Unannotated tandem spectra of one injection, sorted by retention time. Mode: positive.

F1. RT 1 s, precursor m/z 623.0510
Ion m/z|Abundance
289.9419|5.2
331.9544|7.8
351.9605|6.0
393.9710|14.0
413.9781|11.9
415.9728|12.2
455.9863|15.6
457.9857|6.3
475.9938|20.4
477.9895|39.7
540.0066|100.0
541.0090|14.0
558.0161|34.0

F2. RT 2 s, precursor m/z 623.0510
Ion m/z|Abundance
269.9350|4.5
289.9418|6.1
331.9529|8.5
351.9597|7.0
353.9561|5.5
393.9692|18.8
413.9760|9.9
415.9715|12.1
455.9876|18.6
457.9847|4.4
475.9925|21.6
477.9881|37.4
540.0056|100.0
541.0106|11.9
558.0170|34.5

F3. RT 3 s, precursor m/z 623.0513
Ion m/z|Abundance
289.9424|4.4
331.9536|7.9
351.9606|5.6
353.9558|5.1
393.9709|17.8
395.9636|4.5
413.9764|12.7
415.9716|14.7
455.9871|18.5
457.9843|5.4
475.9941|17.9
477.9893|34.2
540.0061|100.0
541.0078|11.7
558.0167|30.3

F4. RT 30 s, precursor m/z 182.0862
Ion m/z|Abundance
65.0387|6.5
77.0382|17.4
91.0538|100.0
92.0553|3.4
95.0488|33.3
97.9678|7.1
103.0538|3.6
105.0435|10.7
107.0486|23.9
118.0649|3.6
119.0487|24.2
123.0434|9.3
136.0752|12.4

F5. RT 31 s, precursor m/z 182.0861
Ion m/z|Abundance
56.9426|2.4
65.0383|7.3
77.0383|22.1
91.0538|100.0
92.0579|5.9
94.0392|2.2
95.0486|23.8
103.0530|2.5
105.0438|9.8
107.0490|26.9
117.0556|3.9
118.0646|2.6
119.0487|14.2
123.0434|5.7
136.0750|8.5

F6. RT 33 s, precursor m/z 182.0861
Ion m/z|Abundance
65.0389|9.4
77.0380|24.1
78.0435|2.7
91.0538|100.0
92.0562|5.8
93.0580|2.5
95.0485|25.5
105.0458|6.3
107.0488|26.9
109.0640|2.9
117.0564|3.0
119.0490|18.9
123.0426|8.9
136.0765|3.7

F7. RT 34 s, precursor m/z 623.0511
Ion m/z|Abundance
331.9525|9.5
351.9576|5.8
393.9703|15.7
413.9755|9.7
415.9735|12.5
455.9857|15.6
475.9941|18.8
477.9905|35.9
540.0062|100.0
541.0090|9.1
558.0164|33.7

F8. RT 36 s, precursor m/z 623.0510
Ion m/z|Abundance
289.9427|5.0
331.9525|10.0
351.9597|6.6
393.9725|16.4
413.9785|10.6
415.9708|10.9
455.9881|19.1
457.9838|6.3
475.9924|19.2
477.9883|41.0
540.0059|100.0
541.0078|12.5
558.0160|31.8

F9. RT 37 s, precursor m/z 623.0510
Ion m/z|Abundance
331.9528|11.4
351.9595|6.7
393.9700|21.9
413.9777|13.1
415.9729|13.1
455.9887|16.6
457.9830|7.0
475.9920|18.0
477.9896|35.3
540.0058|100.0
541.0071|11.4
558.0165|34.5

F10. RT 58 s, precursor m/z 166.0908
Ion m/z|Abundance
65.0388|2.1
77.0381|45.9
78.0402|2.2
79.0543|7.9
91.0536|24.2
93.0698|4.2
95.0484|7.0
102.0457|3.0
103.0537|100.0
104.0566|5.3
105.0445|21.9
118.0638|2.9
119.0726|2.3
120.0804|43.8
121.0840|2.9

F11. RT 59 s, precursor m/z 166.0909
Ion m/z|Abundance
77.0381|44.7
79.0534|6.4
84.9592|2.3
91.0537|30.7
93.0705|5.8
95.0489|5.2
102.0448|4.4
103.0537|100.0
104.0577|4.3
105.0441|24.2
118.0647|3.5
119.0723|3.2
120.0804|37.7

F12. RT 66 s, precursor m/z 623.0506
Ion m/z|Abundance
269.9365|4.6
289.9445|5.7
331.9541|9.1
351.9599|6.0
353.9546|4.4
393.9702|18.4
413.9775|9.9
415.9715|9.7
455.9865|17.5
457.9822|5.5
475.9930|20.1
477.9903|42.5
478.9906|5.2
540.0064|100.0
541.0110|12.1
558.0157|32.7

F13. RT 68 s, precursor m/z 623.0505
Ion m/z|Abundance
331.9545|9.5
351.9585|7.2
393.9701|16.9
413.9769|12.6
415.9724|11.5
455.9848|19.4
457.9845|7.5
475.9929|22.1
477.9893|37.8
540.0060|100.0
541.0110|14.3
558.0175|35.2

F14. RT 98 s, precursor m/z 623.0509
Ion m/z|Abundance
269.9352|4.3
289.9416|5.0
329.9561|4.7
331.9535|7.8
351.9604|5.7
353.9540|5.4
393.9698|19.8
413.9746|9.7
415.9747|10.1
455.9884|18.3
457.9856|4.0
475.9938|17.9
477.9897|35.7
540.0060|100.0
541.0087|13.4
558.0155|34.7

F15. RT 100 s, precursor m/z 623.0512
Ion m/z|Abundance
289.9442|4.4
331.9529|9.7
351.9584|5.7
393.9699|14.9
395.9649|4.3
413.9787|9.7
415.9732|14.1
455.9881|17.5
457.9814|7.2
475.9941|19.1
477.9904|38.0
540.0050|100.0
541.0065|11.1
558.0184|29.3

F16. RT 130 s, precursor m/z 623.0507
Ion m/z|Abundance
289.9414|4.3
331.9532|6.5
351.9621|6.0
393.9711|17.4
413.9781|10.5
415.9713|13.5
455.9873|16.0
457.9854|4.0
475.9938|18.6
477.9890|32.9
478.9872|4.4
540.0062|100.0
541.0076|11.1
558.0172|35.0

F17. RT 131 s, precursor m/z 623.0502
Ion m/z|Abundance
289.9430|4.1
329.9589|4.0
331.9556|6.9
351.9620|6.7
353.9530|4.4
393.9723|17.2
413.9767|11.3
415.9729|11.2
455.9866|18.6
457.9841|5.7
475.9932|18.4
477.9892|39.7
540.0051|100.0
541.0099|10.4
558.0162|32.3

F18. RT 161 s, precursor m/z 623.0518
Ion m/z|Abundance
331.9527|7.5
351.9580|6.7
393.9708|15.0
395.9627|4.0
413.9773|12.0
415.9728|12.0
455.9870|17.0
457.9815|4.5
475.9923|16.2
477.9887|32.4
540.0066|100.0
541.0086|11.1
558.0178|32.1

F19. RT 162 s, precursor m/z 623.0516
Ion m/z|Abundance
289.9425|5.1
331.9536|10.4
333.9456|5.4
351.9602|4.5
353.9527|6.0
393.9699|19.6
413.9749|14.3
415.9707|11.6
455.9876|21.2
457.9834|7.3
475.9931|20.9
477.9894|41.6
540.0062|100.0
541.0056|11.8
558.0165|28.4

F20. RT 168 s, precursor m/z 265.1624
Ion m/z|Abundance
61.0075|2.9
77.0376|3.8
84.0789|5.0
86.0941|3.3
91.0544|10.7
93.0683|13.1
96.9376|3.4
103.0536|46.0
104.0579|3.7
105.0319|34.6
110.0692|3.8
120.0807|100.0
121.0804|3.7
162.0918|6.2

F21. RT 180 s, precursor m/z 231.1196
Ion m/z|Abundance
74.0238|2.7
91.0532|2.7
115.0535|8.0
116.0599|3.7
117.0568|9.8
118.0647|11.8
128.0514|2.9
129.0679|2.9
130.0644|32.3
142.0644|3.2
143.0721|100.0
144.0782|16.2
146.0602|5.9
154.0644|13.5
155.0686|6.0
156.0795|23.5
157.0876|12.2
158.0952|67.3
159.0990|4.6
167.0726|13.8
168.0800|32.3
169.0848|4.7

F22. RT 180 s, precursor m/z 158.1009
Ion m/z|Abundance
89.0385|10.7
90.0439|9.4
91.0545|5.0
103.0487|4.8
115.0533|41.6
116.0611|21.0
117.0582|22.3
128.0535|23.2
129.0428|4.4
130.0634|11.0
141.0603|6.4
142.0656|32.7
143.0725|100.0
156.0782|5.7
158.0995|4.3

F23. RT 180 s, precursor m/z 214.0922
Ion m/z|Abundance
84.9598|6.8
90.9051|4.0
115.0563|7.6
127.0544|6.0
128.0548|3.4
129.0535|3.9
130.0650|3.3
139.0548|4.8
141.0697|6.0
142.0644|3.6
143.0711|3.1
144.0809|7.1
154.0643|45.6
155.0676|12.5
166.0629|6.2
167.0726|55.3
168.0805|100.0
169.0854|12.2
172.0719|6.1

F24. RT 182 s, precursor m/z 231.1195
Ion m/z|Abundance
91.0532|5.5
115.0541|5.8
117.0581|6.8
118.0641|12.0
128.0520|3.0
129.0693|3.7
130.0645|30.6
131.0708|3.7
141.0690|3.5
142.0656|5.1
143.0721|100.0
144.0777|16.9
146.0604|3.9
154.0650|12.7
155.0701|5.3
156.0798|20.6
157.0868|12.2
158.0954|64.1
159.0977|5.2
167.0722|14.0
168.0796|32.0
169.0851|3.4

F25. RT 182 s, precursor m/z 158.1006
Ion m/z|Abundance
89.0374|10.6
90.0463|8.0
115.0540|64.7
116.0559|13.2
117.0578|32.6
128.0469|10.9
130.0648|13.9
131.0657|5.3
141.0654|6.5
142.0648|25.0
143.0721|100.0
156.0767|18.7
158.0994|15.5

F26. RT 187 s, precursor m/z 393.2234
Ion m/z|Abundance
86.0945|52.1
120.0811|100.0
349.1771|41.1
391.2416|43.2

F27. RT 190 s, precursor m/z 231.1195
Ion m/z|Abundance
103.0558|7.4
115.0534|29.0
117.0551|7.0
118.0653|14.0
129.0695|8.8
130.0639|31.8
131.0673|5.3
142.0712|4.7
143.0723|100.0
144.0778|19.2
146.0580|5.2
154.0625|6.9
155.0664|8.7
156.0804|21.1
157.0853|4.5
158.0954|69.2
167.0706|11.6
168.0791|27.8
169.0806|6.7
182.0799|4.8
183.0907|34.5
184.0939|10.2

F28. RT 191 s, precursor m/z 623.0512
Ion m/z|Abundance
289.9422|6.7
291.9374|5.4
331.9513|6.7
351.9592|6.1
353.9573|5.1
393.9701|18.1
413.9748|12.4
415.9717|12.9
455.9869|21.1
457.9828|7.0
475.9923|20.0
477.9893|43.2
540.0060|100.0
541.0056|11.2
558.0156|38.1

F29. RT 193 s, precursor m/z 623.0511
Ion m/z|Abundance
289.9434|5.4
291.9359|4.3
331.9547|8.0
351.9609|6.1
393.9696|20.2
413.9772|12.9
415.9728|12.5
455.9868|16.3
457.9844|4.7
475.9948|21.2
477.9895|36.7
540.0056|100.0
541.0098|11.2
558.0172|31.3
559.0216|4.7

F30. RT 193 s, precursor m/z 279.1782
Ion m/z|Abundance
65.0255|4.2
84.0791|6.8
86.0973|3.7
92.0491|4.9
93.0687|7.3
103.0541|12.3
108.0448|19.8
120.0794|100.0
121.0809|5.1
124.0858|21.8
125.0915|3.6
156.0119|4.1
204.0434|3.3
213.1064|4.0

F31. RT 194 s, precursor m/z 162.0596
Ion m/z|Abundance
63.0213|6.3
75.0231|4.6
89.0380|100.0
99.0234|3.1
100.0173|6.3
116.0493|97.8
117.0515|7.5
144.0430|35.1
154.0354|3.2

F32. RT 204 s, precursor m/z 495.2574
Ion m/z|Abundance
116.0686|19.0
153.0710|18.3
279.0303|19.0
437.2346|100.0

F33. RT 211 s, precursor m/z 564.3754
Ion m/z|Abundance
89.0594|87.1
133.0852|100.0
158.0939|5.9
177.1111|24.9
221.1368|6.2
257.1191|6.6
353.2167|5.9
454.1823|5.8
547.3392|12.7
548.3248|5.7

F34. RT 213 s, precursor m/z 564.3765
Ion m/z|Abundance
84.0797|25.1
89.0578|85.6
117.0899|16.6
125.0823|16.0
133.0847|100.0
177.1107|27.9
178.1161|18.0
220.0576|15.7
309.1296|21.8
562.2514|17.7

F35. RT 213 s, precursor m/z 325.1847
Ion m/z|Abundance
74.9317|6.1
83.0850|15.6
96.0778|4.8
124.0767|8.9
126.0913|7.1
136.0754|100.0
137.0651|9.5
151.1095|5.1
164.0699|81.5
166.0888|6.3
175.0312|5.5
187.0038|6.0
221.0953|6.1
222.1046|4.8
251.1158|4.9
268.0977|4.9

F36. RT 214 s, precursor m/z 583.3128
Ion m/z|Abundance
86.0958|57.4
319.1159|59.4
490.1581|57.4
525.2925|91.1
526.2967|84.1
558.0075|100.0

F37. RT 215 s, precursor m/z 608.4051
Ion m/z|Abundance
89.0594|83.6
131.0684|7.9
133.0852|100.0
177.1131|18.7
221.1442|6.3
283.1034|5.4
404.6844|5.5
540.1716|5.8
605.2734|6.6

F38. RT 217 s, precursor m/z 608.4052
Ion m/z|Abundance
89.0592|87.5
133.0850|100.0
134.0896|20.2
177.1126|58.2
196.0420|12.2
215.1397|10.9
465.9866|11.5
591.3637|20.7

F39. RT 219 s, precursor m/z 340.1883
Ion m/z|Abundance
89.0588|100.0
182.0834|71.0
209.0775|75.0
261.1142|59.0
279.1235|64.0

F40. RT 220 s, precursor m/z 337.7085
Ion m/z|Abundance
86.0946|53.7
89.0601|91.9
120.0789|100.0
164.0687|52.2
177.1077|46.3
192.8773|44.1
205.0933|43.4
233.0722|73.5
240.1087|43.4
276.9065|59.6
277.0978|50.0
315.1595|45.6
336.1645|44.9

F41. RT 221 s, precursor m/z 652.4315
Ion m/z|Abundance
89.0588|47.4
133.0857|100.0
177.1130|16.6
178.1176|15.3
180.1021|14.6
219.1224|15.0
279.1112|14.8
321.1370|15.3
635.3857|27.6
636.3798|15.0
650.2582|13.9

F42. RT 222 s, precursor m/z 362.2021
Ion m/z|Abundance
133.0857|94.1
135.0798|100.0
251.0852|73.8
360.1850|89.3

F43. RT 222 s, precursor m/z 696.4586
Ion m/z|Abundance
89.0598|84.3
131.0676|21.1
133.0847|100.0
177.1109|70.7
353.2173|20.3
461.3102|14.6
692.1780|14.6
693.3235|25.4

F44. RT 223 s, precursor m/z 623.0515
Ion m/z|Abundance
289.9459|5.3
291.9393|5.2
331.9516|10.5
351.9612|6.4
393.9696|21.4
413.9768|9.4
415.9710|13.6
455.9862|13.4
457.9852|6.1
475.9914|21.9
477.9894|38.8
478.9888|5.7
540.0058|100.0
541.0071|9.9
558.0172|39.4

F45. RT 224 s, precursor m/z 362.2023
Ion m/z|Abundance
133.0866|93.7
175.0395|92.1
359.6902|100.0

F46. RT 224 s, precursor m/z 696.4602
Ion m/z|Abundance
87.0438|19.3
89.0595|53.3
133.0844|100.0
177.1097|71.0
206.0843|16.7
221.1383|16.7
679.4171|29.7
680.4051|16.2
693.2704|15.7

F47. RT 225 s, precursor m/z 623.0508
Ion m/z|Abundance
269.9359|5.0
289.9453|4.6
331.9548|10.2
333.9502|4.0
351.9595|4.9
373.9655|3.9
393.9706|14.7
413.9771|7.4
415.9734|13.6
455.9878|17.7
457.9836|4.7
475.9932|17.3
477.9895|35.7
540.0065|100.0
541.0119|10.7
558.0156|26.5

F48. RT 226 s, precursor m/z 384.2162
Ion m/z|Abundance
89.0586|39.4
133.0862|69.5
251.0958|28.7
309.1617|20.2
381.6927|100.0
382.2021|34.4

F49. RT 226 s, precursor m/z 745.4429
Ion m/z|Abundance
569.7781|100.0

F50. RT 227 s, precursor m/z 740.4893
Ion m/z|Abundance
89.0596|34.8
133.0856|100.0
177.1108|47.2
178.1138|15.4
542.0888|20.8
622.0386|17.2
723.4398|32.3

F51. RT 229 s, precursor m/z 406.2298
Ion m/z|Abundance
89.0611|75.5
133.0873|98.1
177.1127|66.0
261.1291|72.6
323.2176|75.5
361.8645|59.4
403.2079|53.7
403.7053|100.0

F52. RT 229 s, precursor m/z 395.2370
Ion m/z|Abundance
73.0268|2.7
89.0607|7.4
122.0621|3.0
130.9972|2.5
133.0861|6.9
144.0736|2.5
161.0210|2.0
177.1114|3.0
198.0891|2.7
211.0963|2.1
226.1200|3.4
253.0481|2.4
257.0786|2.0
261.1266|2.3
271.1185|100.0
272.1268|35.2
273.1273|5.5
277.1413|2.3
393.2289|2.6

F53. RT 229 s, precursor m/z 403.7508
Ion m/z|Abundance
89.0591|100.0
107.0872|50.0
221.1362|48.1
262.1266|48.8
381.1926|58.3

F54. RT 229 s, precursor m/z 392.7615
Ion m/z|Abundance
84.0437|3.1
89.0593|6.3
120.0795|3.0
124.0735|3.7
133.0860|12.0
177.1116|6.9
203.0002|2.9
212.1079|4.3
226.1197|2.9
270.1063|3.1
271.0855|3.0
271.1187|100.0
272.1270|25.6
391.1926|4.1

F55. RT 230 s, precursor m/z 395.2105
Ion m/z|Abundance
84.0806|4.1
87.0431|3.1
89.0593|7.6
107.0727|3.1
120.0814|3.7
121.0847|3.5
124.0774|4.1
133.0838|5.6
164.0656|3.3
180.1017|3.1
197.0756|4.6
210.0948|4.8
212.1073|20.6
213.1089|5.2
226.1216|9.9
227.1232|5.8
257.1039|3.7
271.1197|100.0
272.1254|32.1
273.1313|7.2
274.1358|3.4
389.0615|3.5

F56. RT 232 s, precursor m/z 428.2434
Ion m/z|Abundance
89.0601|49.9
210.1115|100.0
211.1157|27.6
235.1066|17.7
253.1225|27.3
273.1117|17.1
277.0977|18.5
303.1637|18.0
304.1207|18.0
330.0925|16.8
413.2110|26.8
425.2133|33.6
425.7224|65.5
426.2259|33.9

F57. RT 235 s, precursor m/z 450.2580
Ion m/z|Abundance
72.0793|75.5
89.0591|68.1
133.0854|97.9
134.0924|68.1
144.0763|87.2
166.0852|100.0
266.1376|63.8
277.1159|71.2
301.1557|74.4
447.2340|63.8
447.7335|62.8

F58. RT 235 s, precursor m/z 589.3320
Ion m/z|Abundance
89.0595|62.0
111.0412|48.5
133.0875|72.4
177.1108|35.6
180.1050|53.4
254.1502|35.0
578.3312|47.3
586.0396|70.6
586.3143|100.0
586.8032|95.1
587.3090|36.8
587.8098|39.9

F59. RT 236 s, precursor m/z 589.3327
Ion m/z|Abundance
89.0608|47.5
133.0844|100.0
180.0992|67.3
214.1016|42.0
217.1076|45.0
247.1358|35.2
305.1528|51.2
307.1285|40.7
327.2041|37.7
452.2117|35.8
465.1620|57.4
569.1735|35.2
586.2981|58.6
587.2374|36.4

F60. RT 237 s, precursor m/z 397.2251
Ion m/z|Abundance
83.0866|8.9
106.0633|5.0
113.9651|4.0
120.0819|6.5
124.0744|6.9
125.0841|4.2
126.0911|9.4
150.0910|11.6
180.1003|27.2
181.1048|10.7
196.1100|5.6
197.0850|4.5
198.0880|5.7
199.0956|4.3
211.0978|3.3
212.1045|18.9
213.1109|7.7
226.1252|4.1
245.1053|2.7
271.1176|17.7
272.1273|100.0
273.1299|23.4

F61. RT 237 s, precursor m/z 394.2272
Ion m/z|Abundance
86.0955|6.7
120.0793|13.7
124.0752|24.4
177.0735|4.4
180.1012|100.0
181.1052|17.2
197.0837|5.2
198.0894|6.0
213.1165|5.5
226.1200|11.1
257.1032|5.1
271.1191|21.7
272.1274|58.5
272.1821|4.2
273.1298|7.9

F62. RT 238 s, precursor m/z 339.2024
Ion m/z|Abundance
106.0666|5.2
108.0475|5.3
124.0772|10.3
136.0744|52.5
137.0772|10.6
164.0351|5.4
164.0702|100.0
165.0459|5.8
165.0701|9.2
182.0832|6.6

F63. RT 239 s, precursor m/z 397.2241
Ion m/z|Abundance
83.0843|6.6
115.9606|3.7
124.0761|7.6
126.0896|4.8
133.0574|3.5
150.0915|9.2
180.1020|29.1
181.1041|11.7
196.0748|3.6
196.1093|4.1
197.0813|3.9
212.1070|12.7
213.0642|3.9
213.1124|6.3
217.1422|3.7
226.1246|11.4
257.1024|3.5
271.1166|5.5
272.1261|100.0
273.1330|12.0
337.1622|3.9
395.2079|3.8

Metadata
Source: Homo sapiens
MS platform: maXis
Material: feces
Clinical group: healthy
Project: IBD 200 Human Fecal and Serum Samples 020520
Repository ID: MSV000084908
